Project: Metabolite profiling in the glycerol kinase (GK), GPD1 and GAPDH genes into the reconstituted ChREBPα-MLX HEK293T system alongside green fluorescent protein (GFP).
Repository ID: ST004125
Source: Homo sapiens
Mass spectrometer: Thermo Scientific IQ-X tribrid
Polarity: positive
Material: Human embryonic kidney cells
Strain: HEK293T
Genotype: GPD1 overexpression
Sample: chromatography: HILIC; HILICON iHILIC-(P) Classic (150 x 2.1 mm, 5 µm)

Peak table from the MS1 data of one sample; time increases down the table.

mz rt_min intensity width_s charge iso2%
766.547 9.38 6.9e4 12 - -
996.710 9.38 4.0e4 14 - -
790.003 9.40 8.2e4 6 - -
768.034 9.40 5.6e4 6 - -
654.187 9.43 3.2e5 9 1 11
327.597 9.43 2.8e5 9 2 -
195.977 9.43 7.4e4 9 - -
772.040 9.43 4.5e4 8 - -
545.954 9.45 2.6e5 9 1 6
309.166 9.45 1.6e5 11 - -
508.039 9.45 5.3e4 9 - -
654.970 9.45 5.3e4 8 - -
649.973 9.45 4.6e4 6 - -
750.070 9.45 3.7e4 9 - -
547.000 9.48 4.4e5 9 1 15
104.111 9.48 3.6e5 20 - -
586.977 9.48 2.7e5 8 1 -
97.991 9.48 2.2e5 11 - -
627.950 9.48 2.1e5 12 1 22
139.018 9.48 1.9e5 11 - -
104.102 9.48 1.5e5 9 - -
567.929 9.48 1.5e5 11 1 20
141.051 9.48 1.2e5 9 - -
592.969 9.48 1.2e5 8 1 26
589.010 9.48 1.1e5 9 1 -
124.041 9.48 9.7e4 9 - -
82.014 9.48 8.9e4 9 - -
633.996 9.48 7.0e4 8 - -
100.024 9.48 6.6e4 12 - -
165.051 9.48 6.5e4 9 - -
127.000 9.48 5.4e4 9 - -
132.492 9.48 5.2e4 9 - -
127.003 9.48 4.6e4 8 - -
608.947 9.48 4.4e4 6 - -
132.495 9.48 3.8e4 9 - -
115.218 9.48 3.7e4 6 - -
104.109 9.50 5.1e5 17 1 23
172.061 9.50 1.6e5 9 1 -
551.955 9.50 1.4e5 8 1 18
203.007 9.50 3.8e4 20 - -
395.088 9.53 4.1e5 8 1 -
348.071 9.53 1.9e5 23 - -
834.064 9.53 9.1e4 8 1 31
812.094 9.53 6.0e4 6 - -
360.141 9.53 3.3e4 9 - -
247.094 9.55 4.7e5 18 1 -
428.038 9.55 2.4e5 18 1 -
287.088 9.55 2.1e5 8 1 -
715.966 9.55 1.0e5 6 - -
263.088 9.55 9.4e4 8 - -
158.045 9.55 8.1e4 8 - -
269.077 9.55 8.0e4 8 - -
104.115 9.55 4.1e4 14 - -
182.085 9.55 3.5e4 6 - -
340.082 9.58 3.1e5 8 1 -
327.081 9.58 2.6e5 8 - -
250.051 9.58 1.3e5 8 - -
292.010 9.58 7.5e4 8 - -
408.162 9.58 6.0e4 6 - -
273.999 9.58 5.0e4 8 - -
264.054 9.58 4.1e4 8 - -
241.082 9.58 3.5e4 6 - -
509.156 9.60 3.3e4 5 - -
744.084 9.63 5.4e5 8 1 8
262.051 9.63 1.7e5 25 - -
335.109 9.63 5.5e4 8 - -
296.499 9.63 5.2e4 8 3 -
854.123 9.63 4.1e4 8 - -
228.117 9.63 3.4e4 16 - -
137.059 9.63 3.3e4 28 - -
248.077 9.66 2.4e5 14 1 -
349.118 9.66 8.0e4 36 - -
234.088 9.66 4.9e4 8 - -
187.000 9.66 4.4e4 9 - -
132.079 9.66 4.2e4 19 - -
258.111 9.68 5.6e5 17 1 -
134.045 9.68 1.9e5 8 - -
291.083 9.68 1.7e5 8 - -
645.133 9.68 1.1e5 8 1 19
174.887 9.68 6.9e4 9 - -
158.913 9.68 6.1e4 9 - -
288.067 9.68 5.5e4 11 - -
202.998 9.68 4.7e4 9 - -
352.093 9.68 4.6e4 16 - -
441.982 9.68 4.5e4 6 - -
329.039 9.68 3.9e4 6 - -
404.026 9.71 6.0e5 8 1 -
444.033 9.71 4.7e5 8 1 -
194.085 9.71 2.8e5 51 - -
590.091 9.71 2.3e5 9 1 -
112.051 9.71 1.3e5 11 - -
306.077 9.71 1.1e5 13 - -
228.089 9.71 9.2e4 19 - -
228.087 9.71 8.5e4 25 - -
228.110 9.73 5.6e4 22 - -
90.055 9.76 6.0e5 111 - -
259.093 9.76 3.2e5 8 1 -
228.113 9.76 7.4e4 34 - -
315.060 9.76 3.4e4 6 - -
162.113 9.79 2.8e5 6 - -
146.118 9.79 1.3e5 6 - -
250.082 9.79 5.2e4 6 - -
262.140 9.79 4.8e4 11 - -
89.071 9.79 3.8e4 26 - -
156.077 9.81 2.0e5 14 - -
290.147 9.81 1.7e5 8 - -
182.081 9.81 1.4e5 9 - -
188.176 9.81 1.0e5 23 - -
266.056 9.81 6.2e4 14 - -
234.077 9.81 5.6e4 23 - -
285.070 9.81 5.5e4 8 - -
100.112 9.84 2.5e5 13 - -
617.699 9.84 1.9e5 11 1 -
301.044 9.84 1.4e5 8 - -
309.166 9.84 1.0e5 11 1 -
988.315 9.84 1.0e5 8 - -
198.209 9.84 8.7e4 22 - -
399.146 9.84 7.1e4 12 - -
242.654 9.84 6.3e4 11 - -
283.123 9.84 4.6e4 32 - -
617.825 9.86 5.4e5 11 2 -
706.371 9.86 5.2e5 11 - -
618.201 9.86 5.0e5 11 - -
823.597 9.86 2.6e5 9 3 -
705.798 9.86 2.1e5 9 1 -
823.430 9.86 1.9e5 9 3 -
706.657 9.86 1.9e5 9 - -
618.451 9.86 1.8e5 9 - -
635.141 9.86 1.7e5 8 - -
988.115 9.86 1.0e5 9 - -
242.657 9.86 7.9e4 11 - -
618.577 9.86 7.9e4 8 - -
287.028 9.86 7.8e4 9 - -
823.263 9.86 7.7e4 9 - -
988.515 9.86 6.8e4 9 - -
987.914 9.86 6.1e4 11 - -
231.062 9.86 4.8e4 6 - -
988.716 9.86 3.6e4 12 - -
705.941 9.89 5.2e5 11 1 -
706.514 9.89 3.5e5 9 - -
651.116 9.89 2.6e5 8 1 16
484.118 9.89 1.4e5 8 1 -
568.139 9.89 5.9e4 8 - -
153.289 9.89 5.6e4 8 - -
355.020 9.89 5.5e4 8 - -
153.293 9.89 4.4e4 8 - -
250.051 9.91 2.5e5 14 - -
163.098 9.91 1.0e5 17 - -
139.098 9.91 1.0e5 15 - -
258.151 9.91 9.5e4 8 - -
242.628 9.91 8.0e4 11 - -
114.068 9.91 7.4e4 33 - -
265.095 9.91 7.3e4 17 - -
131.118 9.91 7.0e4 18 - -
140.082 9.91 6.4e4 14 - -
242.631 9.91 4.7e4 11 - -
276.156 9.91 3.7e4 6 - -
277.095 9.91 3.6e4 17 - -
746.100 9.94 4.9e5 8 1 7
144.048 9.94 3.9e5 18 1 5
260.186 9.94 8.6e4 22 - -
636.133 9.94 6.9e4 5 - -
948.712 9.94 5.2e4 8 - -
948.462 9.94 4.9e4 8 2 -
556.139 9.94 4.6e4 8 - -
279.687 9.97 3.2e5 11 2 -
100.112 9.97 2.7e5 12 1 -
248.077 9.97 1.6e5 9 - -
194.154 9.97 1.0e5 142 1 -
226.181 9.97 9.2e4 20 1 -
293.987 9.97 7.5e4 11 - -
310.202 9.97 6.3e4 179 - -
265.099 9.97 6.2e4 11 - -
265.129 9.97 5.9e4 17 - -
768.070 9.97 5.3e4 6 - -
82.014 9.97 4.3e4 11 - -
230.991 9.99 6.0e5 9 1 7
407.032 9.99 5.5e5 8 1 11
123.041 9.99 5.2e5 20 1 14
215.017 9.99 2.2e5 8 - -
297.057 9.99 1.6e5 9 1 16
272.008 9.99 1.2e5 6 - -
444.988 9.99 7.0e4 8 - -
100.024 9.99 6.5e4 22 - -
210.061 9.99 5.6e4 8 - -
165.051 9.99 4.9e4 19 - -
312.981 9.99 4.8e4 9 - -
429.001 9.99 4.8e4 6 - -
278.013 9.99 3.8e4 9 - -
190.108 10.02 1.4e5 37 - -
467.998 10.02 4.6e4 9 - -
489.967 10.02 3.5e4 8 - -
356.077 10.04 3.2e5 8 - -
259.022 10.04 2.1e5 9 1 -
277.032 10.04 7.4e4 9 - -
349.204 10.04 3.8e4 11 - -
252.973 10.04 3.8e4 9 - -
161.129 10.07 6.0e4 11 - -
775.213 10.07 5.4e4 8 - -
380.113 10.07 4.6e4 12 - -
